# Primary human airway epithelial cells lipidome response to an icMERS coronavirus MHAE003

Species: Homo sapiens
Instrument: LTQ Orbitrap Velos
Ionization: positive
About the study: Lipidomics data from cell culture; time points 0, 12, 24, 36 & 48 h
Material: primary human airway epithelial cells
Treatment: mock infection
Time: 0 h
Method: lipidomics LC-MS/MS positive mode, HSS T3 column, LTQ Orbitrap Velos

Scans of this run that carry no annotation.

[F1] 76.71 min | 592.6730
strong (>30%): 591.6625 592.6735
weak (<5%): 592.2982 592.3866 592.4219 592.4728 592.5117 592.8242 592.8605 592.9086 592.9470 592.9952

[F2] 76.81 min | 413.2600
strong (>30%): 301.2751 395.4795
medium (5-30%): 311.3698 313.3379 328.2924 353.3942 355.3183 371.4543 394.4625 396.4315
weak (<5%): 97.0574 171.2015 185.1707 189.1283 245.2637 289.2940 295.3328 302.2197 341.3810 354.3313 367.4403 377.4069 379.4213 397.3092

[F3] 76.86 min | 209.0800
strong (>30%): 149.1034 167.1797 191.1783
medium (5-30%): 192.2073
weak (<5%): 135.1355 149.9785 163.1840

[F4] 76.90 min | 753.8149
strong (>30%): 622.8898
medium (5-30%): 608.8934 636.9276
weak (<5%): 623.5784 695.7866

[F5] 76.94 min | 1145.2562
strong (>30%): 607.9603 1058.0714 1127.5796 1128.3713
medium (5-30%): 534.5825 538.9854 585.0908 593.6281 609.0336 659.1376 721.5491 766.9818 768.1692 812.3213 815.2815 874.6827 878.9076 892.1809 892.9406 893.9767 972.4868 988.2777 1017.3680 1027.0845 1057.3739 1078.7535 1084.4053 1089.4336 1090.6438 1098.6470 1101.8760 1103.3408 1110.2773 1110.9231 1129.4501 1134.1837

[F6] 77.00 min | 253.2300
strong (>30%): 138.1323 196.2468 235.2721 236.2430
medium (5-30%): 140.1640 141.1535 178.2266 195.1621 211.1042
weak (<5%): 193.2276 194.1819

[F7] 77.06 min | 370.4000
strong (>30%): 310.3800 329.0290
medium (5-30%): 99.0848 127.9092 138.0782 150.1480 212.2580 227.2538 244.3014 257.3167 269.2122 272.2714 281.2642 286.1691 295.1404 311.1987 312.3119 313.2774 327.2628 335.3631 337.3850 340.4061 363.3329
weak (<5%): 308.3739 333.8228 342.9998

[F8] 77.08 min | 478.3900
strong (>30%): 420.4034 459.7857 461.5243
medium (5-30%): 193.8966 250.2955 267.2188 323.3901 341.3397 343.2717 347.3810 348.3930 349.4099 358.8033 391.3601 402.4406 405.6666 406.6737 407.6576 415.3897 416.3796 421.3632 422.3409 433.4209 434.3250 435.4953 436.4650 437.3236 441.9596 442.6631 446.5335 447.5464 469.8871

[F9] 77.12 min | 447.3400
strong (>30%): 141.1015 289.2554 307.3407 429.4015 431.2831
medium (5-30%): 99.1358 149.1446 348.1048 387.4074 430.4295
weak (<5%): 235.2672 286.9298 411.4615 412.2818 418.8885

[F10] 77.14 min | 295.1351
strong (>30%): 140.1464
medium (5-30%): 99.1345 113.1457 123.0225 138.0939 153.8963 156.0507 165.1358 166.1259 179.1050 207.1134 221.0943 236.2189 239.2071 249.2989
weak (<5%): 134.9970 212.8206 243.8512

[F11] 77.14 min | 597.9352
strong (>30%): 106.9200 133.0854 150.0207 169.8320 229.0870 232.2757 253.1126 295.0927 312.3265 335.1709 341.7288 451.0269 465.8801 468.1177 511.9977 584.9531

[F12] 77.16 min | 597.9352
strong (>30%): 579.6564 580.6821 581.6072
medium (5-30%): 340.3896 353.2833 357.2413 411.6846 422.5173 425.2666 451.4132 456.9433 466.4945 480.2147 486.7196 493.5619 495.8387 499.5172 512.7014 513.5104 518.3793 520.6653 521.6629 522.5864 535.4926 537.7666 538.5126 539.5122 540.5130 551.9768 552.7917 554.5199 555.8901 562.4963 568.6685 583.6854 588.5906

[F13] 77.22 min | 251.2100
strong (>30%): 154.1790 233.2447
medium (5-30%): 98.1350 124.1425 139.1674 153.1987 180.2040 193.2006 194.2490 209.1600
weak (<5%): 133.1451 134.1471 195.2473

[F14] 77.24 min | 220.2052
strong (>30%): 178.2113 192.2363 203.2513
medium (5-30%): 109.1356 110.1473 161.0757 162.1246 165.0862 176.1746 178.9566 193.0209

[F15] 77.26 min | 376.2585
strong (>30%): 293.3619 318.1552 359.4438
medium (5-30%): 150.9779 165.1115 190.2284 201.1160 208.8459 217.0198 228.2815 236.2595 251.2044 259.2162 264.7983 267.2899 300.7070 305.3417 306.3807 316.3448 317.1823 319.3454 341.3887 348.4189 360.3936 368.1400
weak (<5%): 194.9477 206.0596 271.1799 290.3520 332.7177

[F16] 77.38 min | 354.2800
strong (>30%): 103.1298 175.2046 337.3580
medium (5-30%): 336.3267

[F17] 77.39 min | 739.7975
strong (>30%): 608.6686
medium (5-30%): 118.1224 132.1380 622.6846

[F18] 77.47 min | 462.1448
strong (>30%): 445.1844
weak (<5%): 377.3031 402.2484 404.4653

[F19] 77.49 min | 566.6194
strong (>30%): 548.7286 549.8085
medium (5-30%): 309.3700 419.9417 449.5015 481.2192 506.5286 507.3008 508.5225 520.7822 530.5326 531.5122

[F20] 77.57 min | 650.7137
strong (>30%): 632.9121
medium (5-30%): 326.3410 591.0284 594.5889 633.8603
weak (<5%): 323.3917 328.3816 590.2594 592.6008

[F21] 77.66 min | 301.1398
strong (>30%): 283.2579 284.3035
medium (5-30%): 81.0196 94.9951 102.9397 113.0943 217.9128 223.2770 230.8153 245.2231 259.2255 273.3348
weak (<5%): 107.0458 112.0720 158.8806 173.1927 183.1823 186.2286 188.1412 210.1219 212.2586

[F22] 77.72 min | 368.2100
strong (>30%): 132.1565
medium (5-30%): 350.4205 351.3989
weak (<5%): 310.2928

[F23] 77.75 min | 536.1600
strong (>30%): 149.0446 281.0508 299.0612 415.0356 417.8564 476.8695
medium (5-30%): 167.0551 221.0836 223.0636 225.0425 239.0940 261.9057 302.9077 304.9029 320.9187 322.9136 344.9757 358.8432 359.0273 392.8502 420.7703 434.8584 451.8623 476.7592
weak (<5%): 279.9161 296.3314 297.3334 341.0190 433.8498

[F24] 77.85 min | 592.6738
strong (>30%): 591.6630 592.6741
weak (<5%): 592.2969 592.3414 592.3829 592.4282 592.4732 592.5112 592.8226 592.8640 592.9042 592.9521

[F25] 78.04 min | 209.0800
strong (>30%): 149.0987 152.1267 167.1399 191.1042
medium (5-30%): 151.1560 153.1421 192.0493
weak (<5%): 138.0636 139.1446 150.1013 167.9263

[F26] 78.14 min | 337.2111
strong (>30%): 319.3483
medium (5-30%): 179.2321 191.2345 238.2756 253.2449 277.2930 279.2422 320.2907
weak (<5%): 109.1140 237.2394 252.1347 259.3049 309.3398

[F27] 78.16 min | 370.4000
strong (>30%): 353.4305
medium (5-30%): 281.3427 285.1117 286.0488 288.2271 291.3479 313.3587 328.3635 329.3052 354.3512
weak (<5%): 190.1755 202.1834 286.9001

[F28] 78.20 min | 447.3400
strong (>30%): 289.2365 431.2932
medium (5-30%): 149.0939 307.3561 387.4436 430.3675
weak (<5%): 343.2650 363.1571 388.4438 405.3667 432.0120

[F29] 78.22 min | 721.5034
strong (>30%): 184.1212 595.7100 597.7461 703.0334 704.0469 704.9081
medium (5-30%): 184.8352 386.9188 483.4133 517.2565 533.5667 567.0696 579.9390 580.8630 603.5306 604.8251 606.8540 623.7612 632.9690 633.9481 636.3561 637.3840 651.0676 660.0809 661.3319 662.3956 663.8082 664.9889 676.8492 677.6171 678.5721 686.2134 691.0017 696.4259 707.2329 713.5148

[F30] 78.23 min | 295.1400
strong (>30%): 196.1864 277.3232
medium (5-30%): 179.2034 181.1961 182.1999 196.8566
weak (<5%): 250.9835 254.0667

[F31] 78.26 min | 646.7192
strong (>30%): 628.7668 629.7004
medium (5-30%): 561.4787 591.7137

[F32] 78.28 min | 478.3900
strong (>30%): 337.3915 393.4259 394.3195 418.4400 419.4686 421.4173 422.4803 433.6802 434.8977 443.5258 459.7054
medium (5-30%): 293.3448 320.0168 323.3872 352.1689 361.0799 369.8064 371.4582 372.2785 379.4043 387.4330 390.4547 391.3037 392.1953 401.6800 415.4987 432.7473 437.3101 442.5336 445.5105 450.7035 462.7666

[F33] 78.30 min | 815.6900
strong (>30%): 184.2041 798.0305
medium (5-30%): 630.8137 755.8187
weak (<5%): 185.2081 730.4861 799.2032

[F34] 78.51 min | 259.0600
strong (>30%): 162.2117 185.1958 199.2069 203.1389 229.2802 241.2878 242.2704
medium (5-30%): 90.1042 129.1169 156.2050 161.0667 167.2144 189.2408 200.1486 215.2422 217.2289 224.2771 230.2470
weak (<5%): 97.0905 100.0337 107.1023 159.1674 165.1936 211.2558 214.2596 242.8972

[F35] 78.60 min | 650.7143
strong (>30%): 632.9159
medium (5-30%): 565.4156 590.7103 594.6429 633.7293
weak (<5%): 566.3047 591.5338 592.5259 615.0482

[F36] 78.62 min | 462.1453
strong (>30%): 445.3406
medium (5-30%): 443.5338 444.7177
weak (<5%): 402.4647 403.6529

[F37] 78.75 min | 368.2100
strong (>30%): 132.1361
medium (5-30%): 310.3841

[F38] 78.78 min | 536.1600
strong (>30%): 149.0445 281.0504 299.0610 415.0355 417.8561 476.8691
medium (5-30%): 167.0551 221.0836 223.0629 302.9078 320.9186 322.9138 341.0172 344.9751 358.8433 359.0278 434.8595 451.8618 476.7576 503.1053
weak (<5%): 239.0948 304.9022 392.8504 433.8492

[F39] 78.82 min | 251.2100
strong (>30%): 154.1953
medium (5-30%): 132.1576 139.1575 154.8775 180.2049 209.2372
weak (<5%): 138.1530 140.1647 205.2553

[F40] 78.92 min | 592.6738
strong (>30%): 591.6625 592.6740
weak (<5%): 592.0367 592.2997 592.3854 592.4284 592.4707 592.5123 592.8225 592.8643 592.9052 592.9504
